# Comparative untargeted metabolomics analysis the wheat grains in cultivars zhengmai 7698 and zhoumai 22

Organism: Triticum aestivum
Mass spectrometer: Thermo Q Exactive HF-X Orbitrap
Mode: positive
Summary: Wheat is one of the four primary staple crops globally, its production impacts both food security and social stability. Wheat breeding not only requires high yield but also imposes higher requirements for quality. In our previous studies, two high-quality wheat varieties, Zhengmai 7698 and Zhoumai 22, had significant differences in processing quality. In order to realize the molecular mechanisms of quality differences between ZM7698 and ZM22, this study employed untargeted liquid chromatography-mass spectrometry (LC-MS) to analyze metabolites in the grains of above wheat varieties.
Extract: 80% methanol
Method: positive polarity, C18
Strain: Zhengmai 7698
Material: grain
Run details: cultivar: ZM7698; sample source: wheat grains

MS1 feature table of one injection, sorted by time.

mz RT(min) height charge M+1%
372.3104 9.48 1.2e7 - -
469.0812 9.48 1.1e7 1 30
465.3337 9.48 1.0e7 1 37
351.2207 9.48 9.7e6 - -
374.2576 9.48 6.4e6 2 63
677.4725 9.48 5.5e6 - -
393.2408 9.48 5.4e6 - -
587.8999 9.48 5.0e6 2 83
671.4557 9.48 4.2e6 - -
399.2479 9.48 4.1e6 - -
521.1408 9.48 3.6e6 - -
463.3181 9.48 3.4e6 - -
301.2138 9.49 1.9e7 - -
586.4157 9.49 1.4e7 1 23
391.1831 9.49 1.4e7 1 21
760.4863 9.49 1.2e7 1 45
279.2320 9.49 1.1e7 - -
349.2051 9.49 6.4e6 - -
363.2868 9.49 5.9e6 - -
613.4069 9.49 5.8e6 - -
331.2148 9.49 5.5e6 - -
423.2586 9.49 5.4e6 1 44
1104.7573 9.49 5.3e6 1 65
447.3830 9.49 4.2e6 - -
256.0789 9.49 4.0e6 - -
385.1654 9.49 3.8e6 - -
273.1797 9.49 3.5e6 - -
185.0422 9.49 3.3e6 - -
474.3784 9.50 5.2e6 1 41
299.1892 9.50 3.5e6 - -
496.3595 9.50 3.5e6 - -
378.3332 9.51 7.3e6 - -
778.5356 9.51 4.4e6 - -
427.3161 9.51 3.8e6 - -
133.0025 9.51 3.6e6 - -
804.4792 9.51 3.4e6 - -
746.4810 9.52 6.8e6 - -
300.2898 9.52 5.2e6 - -
804.4621 9.52 4.5e6 - -
769.4976 9.52 4.4e6 1 51
689.4950 9.52 3.7e6 - -
780.5505 9.53 2.0e7 1 47
322.2714 9.53 1.5e7 1 18
597.4123 9.53 1.3e7 1 38
405.3338 9.53 1.1e7 1 32
656.4938 9.53 1.0e7 - -
767.5393 9.53 4.5e6 1 77
424.8963 9.53 3.8e6 - -
804.6207 9.53 3.8e6 - -
412.2703 9.53 3.7e6 - -
294.9389 9.53 3.4e6 - -
480.3081 9.54 1.9e7 1 29
220.9346 9.54 8.7e6 - -
181.0383 9.54 8.6e6 - -
524.2721 9.54 7.2e6 - -
342.1156 9.54 7.0e6 - -
135.0326 9.54 5.6e6 - -
167.0227 9.54 4.4e6 - -
804.6387 9.54 4.2e6 - -
820.5239 9.55 5.9e6 - -
828.4740 9.55 3.4e6 1 51
791.4807 9.55 3.4e6 1 65
766.5354 9.56 1.0e7 - -
339.2894 9.56 4.6e6 - -
629.4748 9.56 4.2e6 - -
796.5461 9.57 1.9e7 1 52
163.0130 9.57 9.6e6 - -
507.2692 9.57 8.8e6 1 28
529.2510 9.57 7.9e6 - -
612.3247 9.57 7.0e6 - -
485.2635 9.57 4.9e6 - -
280.6547 9.57 4.8e6 - -
419.3130 9.57 4.2e6 - -
865.5309 9.57 3.7e6 - -
1299.8847 9.58 1.1e7 1 78
283.6601 9.58 9.7e6 - -
661.4358 9.58 6.9e6 2 84
658.4279 9.58 5.3e6 - -
267.6469 9.59 2.5e7 2 36
1013.6533 9.59 2.1e7 1 60
654.2964 9.59 1.9e7 1 37
104.1073 9.59 1.8e7 - -
276.6521 9.59 1.6e7 2 26
534.2953 9.59 1.3e7 1 23
722.2836 9.59 1.3e7 1 34
1458.9334 9.59 1.1e7 1 83
437.2047 9.59 7.6e6 - -
716.2660 9.59 5.5e6 - -
421.3285 9.59 4.5e6 - -
518.8222 9.59 3.7e6 - -
1017.6870 9.59 3.4e6 - -
515.3129 9.60 2.1e7 2 48
526.3039 9.60 1.1e7 2 49
1081.6400 9.60 1.0e7 1 47
790.2701 9.60 7.8e6 - -
737.9526 9.60 5.8e6 2 76
1255.9145 9.60 5.1e6 - -
124.9999 9.60 5.0e6 - -
812.5408 9.60 3.8e6 - -
335.2572 9.60 3.8e6 - -
401.2659 9.61 2.3e7 1 26
478.3288 9.61 1.9e7 1 29
602.2734 9.61 1.5e7 1 26
402.2973 9.61 7.4e6 - -
557.5015 9.61 7.4e6 - -
765.9862 9.61 5.0e6 2 86
564.3146 9.61 4.6e6 - -
257.3610 9.62 4.5e6 - -
387.2856 9.62 3.4e6 - -
254.2482 9.62 8.6e6 - -
536.5230 9.62 6.2e6 - -
124.0823 9.62 3.5e6 - -
402.8649 9.63 2.2e7 2 56
530.4931 9.63 1.5e7 2 61
221.6334 9.63 1.2e7 - -
275.2374 9.63 1.1e7 - -
522.9029 9.63 1.0e7 2 76
326.2363 9.63 5.8e6 - -
300.9616 9.63 5.7e6 - -
200.2010 9.63 3.3e6 - -
279.2417 9.64 2.2e7 - -
346.2329 9.64 1.9e7 1 22
288.2892 9.64 9.8e6 - -
388.2904 9.64 7.7e6 - -
356.2644 9.64 6.9e6 - -
262.2715 9.64 5.0e6 - -
858.2582 9.64 4.6e6 - -
294.2196 9.64 6.7e6 - -
358.2261 9.64 6.5e6 - -
617.9149 9.64 6.1e6 - -
319.2717 9.64 5.3e6 - -
1196.8746 9.64 3.9e6 - -
812.6145 9.64 3.9e6 - -
278.0041 9.64 3.6e6 - -
186.1854 9.64 3.6e6 - -
257.2536 9.65 1.6e7 - -
221.6372 9.65 1.4e7 - -
256.0077 9.65 1.2e7 - -
256.5150 9.65 6.0e6 - -
277.9558 9.65 5.1e6 - -
256.5227 9.65 4.9e6 - -
633.4543 9.65 3.4e6 - -
408.2030 9.65 1.1e7 - -
496.3058 9.65 5.5e6 - -
440.3751 9.65 5.0e6 - -
297.2901 9.65 4.9e6 - -
481.3290 9.65 3.9e6 - -
746.5671 9.66 8.5e6 - -
267.1564 9.66 4.5e6 - -
476.1904 9.66 3.9e6 - -
376.3182 9.67 7.3e6 - -
301.0751 9.67 5.0e6 - -
256.2290 9.68 2.1e7 - -
608.5223 9.68 1.4e7 1 39
427.3029 9.68 1.3e7 1 28
619.5204 9.68 1.2e7 - -
278.2067 9.68 1.1e7 - -
279.2335 9.68 9.7e6 - -
256.3107 9.68 7.2e6 - -
411.2631 9.68 4.7e6 - -
432.7853 9.68 4.1e6 - -
495.3079 9.68 3.5e6 - -
306.2792 9.68 3.4e6 - -
323.1957 9.69 1.3e7 - -
340.3574 9.69 1.2e7 - -
279.2309 9.69 1.0e7 - -
362.3390 9.69 8.0e6 - -
413.2660 9.69 6.0e6 - -
278.2886 9.69 5.7e6 - -
301.2142 9.69 5.6e6 - -
782.5003 9.69 5.2e6 - -
385.1783 9.69 3.7e6 - -
199.0578 9.69 3.4e6 - -
790.5578 9.70 5.5e6 1 69
111.0208 9.70 5.0e6 - -
744.5531 9.71 2.4e7 - -
782.6363 9.72 6.3e6 - -
1025.5709 9.72 4.9e6 1 64
172.0945 9.72 3.9e6 - -
485.3598 9.72 3.8e6 - -
1031.5877 9.72 1.1e7 1 73
369.2973 9.72 8.0e6 1 26
215.1255 9.72 5.2e6 - -
133.0025 9.72 4.0e6 - -
164.9846 9.72 3.3e6 - -
107.0643 9.73 2.3e7 - -
107.1758 9.73 1.3e7 - -
457.3497 9.73 9.2e6 1 34
259.2453 9.73 7.4e6 - -
745.4775 9.73 7.3e6 - -
817.5430 9.73 7.3e6 1 43
979.5742 9.73 6.5e6 1 60
183.0629 9.73 5.9e6 - -
482.2980 9.73 4.6e6 2 62
368.4248 9.73 4.1e6 - -
356.9093 9.73 3.8e6 - -
747.4908 9.73 3.5e6 - -
872.5378 9.74 2.5e7 1 44
107.0666 9.74 1.7e7 - -
326.3052 9.74 1.6e7 1 23
288.9217 9.74 1.5e7 - -
958.6455 9.74 1.4e7 1 60
158.9641 9.74 1.1e7 - -
430.9137 9.74 1.1e7 - -
874.5518 9.74 1.1e7 1 47
107.1781 9.74 9.4e6 - -
413.3236 9.74 8.4e6 - -
781.5546 9.74 7.9e6 - -
181.0384 9.74 6.9e6 - -
397.2922 9.74 5.8e6 - -
134.9965 9.74 5.7e6 - -
757.5562 9.74 5.7e6 - -
788.6148 9.74 5.1e6 - -
107.2873 9.74 4.6e6 - -
167.0228 9.74 4.4e6 - -
463.3182 9.74 4.3e6 - -
424.8965 9.74 4.3e6 - -
767.5398 9.74 3.7e6 1 66
203.0528 9.74 3.6e6 - -
809.5784 9.74 3.5e6 - -
591.4955 9.75 2.4e7 - -
851.5488 9.75 7.1e6 - -
754.5375 9.75 7.1e6 - -
868.5306 9.75 6.9e6 1 48
362.9260 9.75 6.1e6 - -
479.3130 9.75 3.4e6 - -
778.5357 9.75 3.4e6 - -
595.2852 9.76 1.6e7 1 36
617.2670 9.76 1.3e7 1 35
745.5568 9.76 1.1e7 - -
501.3760 9.76 7.7e6 1 32
846.5491 9.76 7.0e6 - -
560.5202 9.76 6.2e6 - -
643.5269 9.76 6.2e6 1 50
589.4281 9.76 4.8e6 - -
256.0790 9.76 4.6e6 - -
791.4806 9.76 4.1e6 1 49
685.2547 9.76 3.7e6 - -
747.5723 9.76 3.6e6 - -
573.1465 9.76 3.4e6 - -
299.1957 9.77 7.8e6 - -
545.4021 9.77 6.2e6 - -
311.2191 9.77 5.3e6 - -
933.7139 9.77 4.3e6 - -
537.5351 9.78 1.7e7 1 36
350.2566 9.78 1.5e7 - -
612.3247 9.78 7.1e6 - -
375.2481 9.78 6.8e6 - -
483.2242 9.78 6.0e6 - -
653.4745 9.78 3.8e6 - -
325.7552 9.79 2.1e7 2 31
696.5084 9.79 1.7e7 1 39
399.2592 9.79 1.1e7 - -
239.2369 9.79 8.8e6 - -
437.2183 9.79 8.6e6 - -
271.2631 9.79 8.6e6 - -
429.3725 9.79 8.3e6 - -
348.3109 9.79 5.3e6 - -
243.1107 9.79 3.8e6 - -
282.3703 9.80 2.1e7 - -
304.3617 9.80 2.1e7 - -
490.8935 9.80 1.8e7 2 62
327.2206 9.80 9.1e6 - -
305.2374 9.80 8.4e6 - -
685.4347 9.80 4.4e6 - -
607.0267 9.81 2.6e7 2 65
466.8926 9.81 1.7e7 - -
683.5432 9.81 1.4e7 - -
399.3257 9.81 1.3e7 - -
304.1538 9.81 1.2e7 - -
631.5268 9.81 9.3e6 - -
369.2406 9.81 5.5e6 - -
305.2474 9.82 1.9e7 - -
104.1073 9.82 1.3e7 - -
305.6812 9.82 6.9e6 - -
300.9638 9.83 1.6e7 - -
353.2261 9.83 1.0e7 - -
504.3443 9.83 7.3e6 - -
421.3076 9.83 5.3e6 - -
723.1601 9.84 1.9e7 - -
485.2637 9.84 8.8e6 - -
630.9224 9.84 8.5e6 2 80
181.1588 9.84 2.4e7 - -
153.1275 9.84 2.3e7 - -
195.1746 9.84 1.9e7 - -
1043.7032 9.84 1.2e7 - -
165.1640 9.84 1.1e7 - -
151.1482 9.84 8.9e6 - -
109.1015 9.85 2.6e7 - -
205.1953 9.85 2.1e7 - -
209.1902 9.85 2.1e7 - -
320.2351 9.85 2.1e7 - -
198.2219 9.85 1.9e7 - -
125.0962 9.85 1.8e7 - -
107.0858 9.85 1.8e7 - -
123.1170 9.85 1.6e7 - -
1303.9177 9.85 1.4e7 1 86
575.5378 9.85 1.4e7 - -
136.1202 9.85 1.2e7 - -
157.1417 9.85 8.5e6 - -
105.0702 9.85 7.8e6 - -
304.5358 9.85 7.1e6 - -
304.5958 9.85 6.9e6 - -
140.8875 9.85 6.4e6 - -
793.4961 9.85 5.6e6 - -
305.2851 9.86 2.1e7 - -
111.0807 9.86 2.1e7 - -
524.3619 9.86 2.1e7 - -
281.9834 9.86 1.4e7 - -
109.0651 9.86 1.4e7 - -
303.9303 9.86 1.0e7 - -
282.5703 9.86 9.2e6 - -
137.1325 9.86 7.4e6 - -
179.1797 9.86 6.0e6 - -
167.1432 9.86 1.8e7 - -
283.3683 9.86 8.8e6 - -
723.6618 9.87 2.5e7 - -
575.0373 9.87 1.9e7 - -
470.3683 9.87 1.1e7 - -
241.2720 9.87 8.2e6 - -
283.1947 9.87 7.4e6 - -
304.2113 9.88 2.3e7 - -
282.3507 9.88 2.1e7 - -
282.2109 9.88 1.9e7 - -
139.1117 9.88 1.9e7 - -
199.1889 9.88 1.4e7 - -
283.5486 9.88 1.3e7 - -
281.0177 9.88 1.1e7 - -
249.2489 9.88 1.1e7 - -
303.9821 9.88 1.1e7 - -
302.8495 9.88 9.8e6 - -
140.8848 9.88 6.1e6 - -
794.6116 9.88 1.3e7 - -
282.0295 9.88 1.2e7 - -
141.8046 9.88 6.8e6 - -
282.3274 9.89 2.4e7 - -
282.2291 9.89 2.3e7 - -
304.2045 9.89 2.0e7 - -
304.3149 9.89 2.0e7 - -
724.1632 9.89 1.3e7 - -
584.0288 9.89 8.8e6 - -
439.2222 9.89 8.7e6 - -
716.5222 9.89 7.7e6 - -
467.3134 9.90 1.6e7 - -
223.2059 9.90 1.5e7 - -
520.3401 9.90 1.0e7 - -
171.1574 9.90 9.9e6 - -
563.6325 9.90 9.9e6 - -
265.2699 9.90 8.9e6 - -
143.1260 9.90 7.2e6 - -
502.2063 9.90 6.9e6 - -
745.5566 9.90 6.8e6 - -
563.6589 9.90 6.6e6 - -
485.2864 9.90 4.6e6 - -
282.3389 9.90 1.7e7 - -
282.2146 9.90 1.6e7 - -
282.5275 9.90 1.3e7 - -
288.9222 9.90 1.2e7 - -
282.0345 9.90 1.1e7 - -
303.9873 9.90 8.3e6 - -
283.3721 9.90 4.8e6 - -
302.2551 9.90 4.6e6 - -
320.2260 9.91 1.0e7 - -
430.9138 9.91 7.7e6 - -
873.5416 9.91 5.4e6 - -
434.2189 9.91 1.3e7 - -
508.2727 9.91 9.6e6 - -
382.2040 9.91 5.9e6 - -
424.8970 9.91 5.5e6 - -
101.1007 9.91 4.3e6 - -
282.1879 9.92 2.4e7 - -
282.3437 9.92 2.0e7 - -
352.2522 9.92 1.1e7 - -
633.1503 9.92 1.1e7 1 65
288.2872 9.92 1.1e7 - -
793.4958 9.92 6.4e6 - -
136.1201 9.92 6.1e6 - -
283.3295 9.92 4.2e6 - -
574.5356 9.93 2.0e7 - -
928.7764 9.93 8.7e6 - -
350.2542 9.94 1.1e7 - -
304.5400 9.94 9.7e6 - -
754.5377 9.94 5.8e6 - -
170.1904 9.94 3.3e6 - -
362.9265 9.94 7.7e6 - -
281.2672 9.94 5.5e6 - -
586.5643 9.94 4.6e6 - -
370.2245 9.94 4.4e6 - -
502.2900 9.94 4.2e6 - -
304.3585 9.95 2.5e7 - -
282.3340 9.95 1.9e7 - -
304.3222 9.95 1.6e7 - -
440.2358 9.95 4.6e6 - -
757.5574 9.95 3.5e6 - -
282.2353 9.96 2.6e7 - -
282.2035 9.96 1.0e7 - -
816.5748 9.96 8.5e6 - -
304.2120 9.96 2.5e7 - -
331.2610 9.96 6.9e6 - -
303.2493 9.96 6.4e6 - -
